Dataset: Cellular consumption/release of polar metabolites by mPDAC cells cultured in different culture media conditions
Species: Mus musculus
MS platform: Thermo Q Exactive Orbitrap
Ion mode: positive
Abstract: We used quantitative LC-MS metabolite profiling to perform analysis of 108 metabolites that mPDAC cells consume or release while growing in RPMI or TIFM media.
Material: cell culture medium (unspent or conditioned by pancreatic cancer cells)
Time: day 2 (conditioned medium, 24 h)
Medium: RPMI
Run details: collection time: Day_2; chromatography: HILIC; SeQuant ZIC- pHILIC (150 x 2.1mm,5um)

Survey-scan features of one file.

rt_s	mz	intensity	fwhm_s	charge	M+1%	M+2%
569	156.094	4.7e5	13	-	-	-
569	335.075	2.8e5	6	-	-	-
569	264.119	2.3e5	12	-	-	-
569	287.219	2.0e5	14	-	-	-
569	211.764	1.7e5	14	-	-	-
569	98.822	1.4e5	14	-	-	-
569	115.019	1.4e5	8	-	-	-
569	74.207	1.2e5	12	-	-	-
569	80.151	1.2e5	18	-	-	-
569	88.810	1.1e5	11	-	-	-
570	454.187	5.0e5	13	-	-	-
570	282.065	5.0e5	27	-	-	-
570	385.004	4.2e5	32	-	-	-
570	292.134	3.0e5	12	-	-	-
570	113.198	2.9e5	6	-	-	-
570	294.448	2.5e5	22	-	-	-
570	753.797	2.0e5	9	-	-	-
570	260.779	1.9e5	19	-	-	-
570	301.947	1.5e5	9	-	-	-
570	74.228	1.5e5	5	-	-	-
570	113.827	1.5e5	15	-	-	-
570	78.099	1.2e5	19	-	-	-
570	70.925	1.1e5	9	-	-	-
571	159.544	5.3e5	16	-	-	-
571	362.084	2.9e5	12	-	-	-
571	463.902	2.5e5	13	-	-	-
571	111.056	2.1e5	22	-	-	-
571	267.135	2.0e5	12	-	-	-
571	313.176	1.9e5	31	-	-	-
571	453.190	1.9e5	9	-	-	-
571	469.814	1.9e5	11	-	-	-
571	384.583	1.9e5	13	-	-	-
571	310.208	1.9e5	11	-	-	-
571	213.094	1.8e5	32	-	-	-
571	360.176	1.8e5	13	-	-	-
571	130.864	1.7e5	24	-	-	-
571	98.805	1.6e5	13	-	-	-
571	829.380	1.6e5	15	-	-	-
571	437.023	1.6e5	18	-	-	-
571	127.039	1.6e5	15	-	-	-
571	115.964	1.4e5	13	-	-	-
571	83.753	1.4e5	13	-	-	-
571	74.216	1.2e5	20	-	-	-
571	86.032	1.2e5	14	-	-	-
571	74.197	1.2e5	12	-	-	-
571	93.455	1.1e5	20	-	-	-
571	71.510	1.1e5	8	-	-	-
572	280.093	3.5e5	14	-	-	-
572	135.096	2.6e5	8	-	-	-
572	236.099	2.2e5	9	-	-	-
572	446.161	2.1e5	11	-	-	-
572	301.951	2.0e5	21	-	-	-
572	138.022	1.9e5	8	-	-	-
572	112.087	1.8e5	21	-	-	-
572	227.562	1.6e5	18	-	-	-
572	94.785	1.6e5	24	-	-	-
572	103.912	1.5e5	13	-	-	-
572	668.586	1.5e5	14	-	-	-
572	121.251	1.5e5	7	-	-	-
572	167.026	1.5e5	14	-	-	-
572	74.192	1.2e5	14	-	-	-
572	70.637	1.2e5	19	-	-	-
572	74.229	1.2e5	13	-	-	-
572	98.780	1.1e5	11	-	-	-
573	320.115	4.1e5	15	-	-	-
573	865.312	3.2e5	11	-	-	-
573	242.144	3.1e5	14	-	-	-
573	263.125	3.0e5	6	-	-	-
573	523.468	2.8e5	11	-	-	-
573	586.855	2.1e5	16	-	-	-
573	145.050	1.9e5	16	-	-	-
573	90.092	1.7e5	31	-	-	-
573	176.483	1.6e5	16	-	-	-
573	115.973	1.6e5	25	-	-	-
575	173.092	5.7e5	14	-	-	-
575	331.112	5.0e5	9	-	-	-
575	131.082	5.0e5	14	-	-	-
575	500.179	4.9e5	13	-	-	-
575	387.151	2.8e5	25	-	-	-
575	261.122	2.7e5	19	-	-	-
575	229.130	2.7e5	9	-	-	-
575	210.044	2.6e5	11	-	-	-
575	159.606	2.1e5	13	-	-	-
575	464.216	2.0e5	15	-	-	-
575	400.245	2.0e5	24	-	-	-
575	753.776	1.9e5	8	-	-	-
575	369.115	1.9e5	13	-	-	-
575	76.076	1.8e5	28	-	-	-
575	506.437	1.8e5	24	-	-	-
575	77.281	1.6e5	13	-	-	-
575	90.458	1.3e5	19	-	-	-
576	132.088	5.7e5	7	-	-	-
576	114.055	5.4e5	14	-	-	-
576	132.045	4.9e5	14	-	-	-
576	244.087	3.4e5	13	-	-	-
576	370.198	2.8e5	14	-	-	-
576	204.118	2.6e5	26	-	-	-
576	160.097	2.6e5	21	-	-	-
576	199.101	2.5e5	26	-	-	-
576	391.285	2.3e5	9	-	-	-
576	138.027	2.2e5	21	-	-	-
576	586.862	1.8e5	8	-	-	-
576	115.939	1.6e5	7	-	-	-
576	181.091	1.5e5	9	-	-	-
576	332.186	1.2e5	32	-	-	-
577	132.045	5.7e5	6	-	-	-
577	132.082	5.3e5	14	-	-	-
577	495.077	2.8e5	25	-	-	-
577	225.087	2.5e5	12	-	-	-
577	494.080	2.3e5	9	-	-	-
577	261.030	1.7e5	9	-	-	-
577	497.179	1.6e5	13	-	-	-
577	299.116	1.4e5	8	-	-	-
577	115.975	1.1e5	12	-	-	-
578	185.131	5.5e5	8	-	-	-
578	260.173	4.8e5	11	-	-	-
578	178.123	3.7e5	18	-	-	-
578	407.077	3.1e5	8	-	-	-
578	270.166	2.6e5	9	-	-	-
578	306.063	2.0e5	7	-	-	-
579	156.084	4.7e5	6	-	-	-
579	214.100	3.3e5	35	-	-	-
579	281.031	2.8e5	11	-	-	-
579	209.073	2.6e5	11	-	-	-
579	188.466	1.5e5	8	-	-	-
580	306.031	6.0e5	13	-	-	-
580	225.157	5.7e5	13	-	-	-
580	292.153	3.8e5	5	-	-	-
580	186.107	3.0e5	27	-	-	-
580	212.114	2.6e5	7	-	-	-
580	469.080	1.9e5	16	-	-	-
580	277.200	1.5e5	6	-	-	-
582	383.117	4.2e5	20	-	-	-
582	397.123	3.3e5	16	-	-	-
582	392.167	2.8e5	24	-	-	-
582	199.181	2.1e5	8	-	-	-
583	385.151	5.7e5	22	-	-	-
585	94.340	1.7e5	7	-	-	-
586	151.048	6.3e5	5	-	-	-
586	191.041	5.0e5	6	-	-	-
586	138.041	2.5e5	7	-	-	-
586	128.071	2.2e5	7	-	-	-
588	147.031	6.7e5	15	-	-	-
588	75.032	6.2e5	14	-	-	-
588	85.261	3.0e5	18	-	-	-
588	85.193	2.9e5	11	-	-	-
588	90.042	2.6e5	6	-	-	-
589	350.418	4.0e5	11	-	-	-
589	128.709	3.9e5	11	-	-	-
589	205.904	3.7e5	18	-	-	-
589	294.444	3.5e5	12	-	-	-
589	165.625	3.3e5	12	-	-	-
589	464.213	3.3e5	9	-	-	-
589	74.225	2.6e5	14	-	-	-
589	96.145	2.5e5	7	-	-	-
589	85.185	2.5e5	13	-	-	-
589	85.215	2.3e5	12	-	-	-
590	185.033	6.7e5	11	-	-	-
590	168.776	4.4e5	13	-	-	-
590	286.152	3.9e5	8	-	-	-
590	192.272	3.9e5	14	-	-	-
590	271.361	3.6e5	16	-	-	-
590	287.220	3.6e5	18	-	-	-
590	78.100	3.5e5	16	-	-	-
590	144.157	3.4e5	18	-	-	-
590	119.963	3.3e5	19	-	-	-
590	119.328	3.3e5	19	-	-	-
590	93.018	3.2e5	7	-	-	-
590	82.647	3.0e5	15	-	-	-
590	115.959	2.8e5	14	-	-	-
590	115.996	2.7e5	6	-	-	-
590	78.775	2.7e5	19	-	-	-
590	86.420	2.6e5	9	-	-	-
590	84.881	2.6e5	12	-	-	-
590	74.215	2.5e5	19	-	-	-
590	88.790	2.4e5	12	-	-	-
590	98.952	2.4e5	24	-	-	-
591	865.314	6.4e5	20	-	-	-
591	335.084	6.3e5	6	-	-	-
591	464.250	5.2e5	7	-	-	-
591	159.485	4.9e5	19	-	-	-
591	256.782	4.2e5	15	-	-	-
591	94.785	3.8e5	15	-	-	-
591	384.586	3.7e5	11	-	-	-
591	136.105	3.6e5	16	-	-	-
591	138.043	3.6e5	13	-	-	-
591	115.968	3.6e5	16	-	-	-
591	104.427	3.5e5	16	-	-	-
591	88.810	3.4e5	16	-	-	-
591	98.825	3.3e5	14	-	-	-
591	541.363	3.3e5	15	-	-	-
591	115.985	3.2e5	15	-	-	-
591	109.809	3.2e5	13	-	-	-
591	85.199	2.9e5	19	-	-	-
591	237.906	2.9e5	18	-	-	-
591	206.240	2.9e5	12	-	-	-
591	74.852	2.9e5	21	-	-	-
591	99.431	2.9e5	19	-	-	-
591	167.033	2.8e5	14	-	-	-
591	115.977	2.7e5	19	-	-	-
